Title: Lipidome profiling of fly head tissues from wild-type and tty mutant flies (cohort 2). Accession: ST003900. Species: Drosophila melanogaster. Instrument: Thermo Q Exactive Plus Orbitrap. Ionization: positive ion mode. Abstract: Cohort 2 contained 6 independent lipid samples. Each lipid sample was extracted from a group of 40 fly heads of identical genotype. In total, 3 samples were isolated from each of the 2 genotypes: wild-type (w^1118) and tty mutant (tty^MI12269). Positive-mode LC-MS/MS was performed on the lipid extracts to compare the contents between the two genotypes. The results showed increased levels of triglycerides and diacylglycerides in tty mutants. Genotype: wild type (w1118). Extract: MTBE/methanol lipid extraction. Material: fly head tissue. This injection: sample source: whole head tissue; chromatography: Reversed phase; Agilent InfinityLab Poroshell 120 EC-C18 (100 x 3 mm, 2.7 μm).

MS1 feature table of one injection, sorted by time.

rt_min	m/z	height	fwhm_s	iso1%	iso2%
12.17	436.309	1.4e5	10	-	-
12.19	590.195	9.0e5	10	-	-
12.19	878.565	8.0e5	12	23	-
12.19	904.499	4.9e5	12	33	-
12.19	767.482	4.5e5	13	-	-
12.19	763.530	3.9e5	15	-	-
12.19	370.387	1.8e5	12	-	-
12.19	430.888	1.5e5	19	-	-
12.19	383.246	1.5e5	12	-	-
12.20	826.543	1.2e6	12	-	-
12.20	585.240	1.0e6	11	22	-
12.20	759.499	7.9e5	18	26	-
12.20	832.501	4.9e5	13	-	-
12.20	817.546	3.8e5	11	-	-
12.20	621.310	3.3e5	11	-	-
12.20	643.291	3.0e5	10	-	-
12.20	823.505	2.9e5	10	27	-
12.20	396.394	2.5e5	10	-	-
12.20	601.509	2.3e5	13	-	-
12.20	407.313	2.3e5	21	-	-
12.20	638.336	2.3e5	11	33	-
12.20	465.206	1.7e5	11	-	-
12.20	518.441	1.5e5	11	-	-
12.20	405.185	1.3e5	6	-	-
12.21	805.936	2.0e5	11	99	-
12.22	809.517	6.6e5	12	49	15
12.22	523.396	2.9e5	10	29	-
12.22	591.198	2.0e5	9	-	-
12.22	787.058	1.9e5	13	-	-
12.22	322.318	1.6e5	11	-	-
12.22	600.506	9.6e5	15	-	-
12.22	831.498	9.6e5	12	-	-
12.22	676.490	9.1e5	14	42	9
12.22	411.245	8.8e5	11	23	-
12.22	860.535	8.2e5	13	-	-
12.22	883.520	5.5e5	13	-	-
12.22	827.546	4.9e5	13	28	-
12.22	488.394	4.3e5	10	25	-
12.22	666.576	3.9e5	7	43	-
12.22	397.389	2.4e5	12	-	-
12.22	493.248	2.2e5	10	-	-
12.22	818.550	2.1e5	9	-	-
12.22	810.277	2.0e5	4	-	-
12.22	809.071	1.9e5	15	-	-
12.22	746.532	1.8e5	18	-	-
12.22	345.216	1.8e5	11	-	-
12.22	451.318	1.7e5	12	-	-
12.22	635.495	1.7e5	6	-	-
12.22	493.349	1.6e5	10	-	-
12.22	405.228	1.6e5	11	-	-
12.22	788.296	1.6e5	32	-	-
12.22	449.308	1.5e5	10	-	-
12.23	465.318	1.1e6	10	28	-
12.23	698.472	5.1e5	12	40	-
12.23	508.472	1.6e5	11	-	-
12.24	523.300	1.8e5	10	-	-
12.24	787.925	1.4e5	9	110	-
12.25	866.486	1.6e5	10	-	-
12.26	435.344	1.2e6	12	31	-
12.26	634.443	3.4e5	12	-	-
12.26	786.555	2.3e5	11	-	-
12.26	778.631	2.0e5	11	68	-
12.26	815.480	1.6e5	11	50	-
12.27	472.399	4.9e5	13	34	-
12.27	765.045	1.3e5	12	-	-
12.28	788.542	1.1e6	12	-	-
12.28	461.366	4.1e5	11	-	-
12.28	366.139	1.9e5	17	-	-
12.28	865.984	1.5e5	12	-	-
12.28	635.447	1.4e5	15	-	-
12.28	851.460	1.3e5	15	-	-
12.29	793.498	6.1e5	11	50	11
12.29	478.358	3.9e5	12	-	-
12.29	756.478	2.3e5	13	46	-
12.29	437.362	1.7e5	13	-	-
12.31	734.496	4.5e5	15	-	-
12.31	721.501	3.3e5	11	36	-
12.31	850.457	2.8e5	15	-	-
12.31	765.464	2.3e5	8	42	-
12.31	771.516	2.2e5	11	-	-
12.31	443.304	2.0e5	18	-	-
12.31	651.507	1.5e5	9	32	-
12.31	828.977	1.4e5	12	-	-
12.31	588.554	1.3e5	13	-	-
12.32	477.354	1.2e6	13	-	-
12.32	738.527	1.2e6	11	41	9
12.32	416.373	9.3e5	14	26	-
12.32	743.482	7.6e5	13	45	11
12.32	789.546	5.2e5	12	27	-
12.32	744.432	2.7e5	11	59	-
12.32	715.889	1.5e5	9	-	-
12.32	355.258	1.4e5	9	-	-
12.32	755.423	1.4e5	5	61	-
12.32	387.346	1.3e5	9	-	-
12.34	321.278	2.9e5	10	24	-
12.34	742.530	1.5e5	3	70	-
12.34	409.328	9.7e5	10	-	-
12.34	444.404	3.8e5	13	29	-
12.34	787.520	3.7e5	16	-	-
12.34	343.260	3.5e5	10	-	-
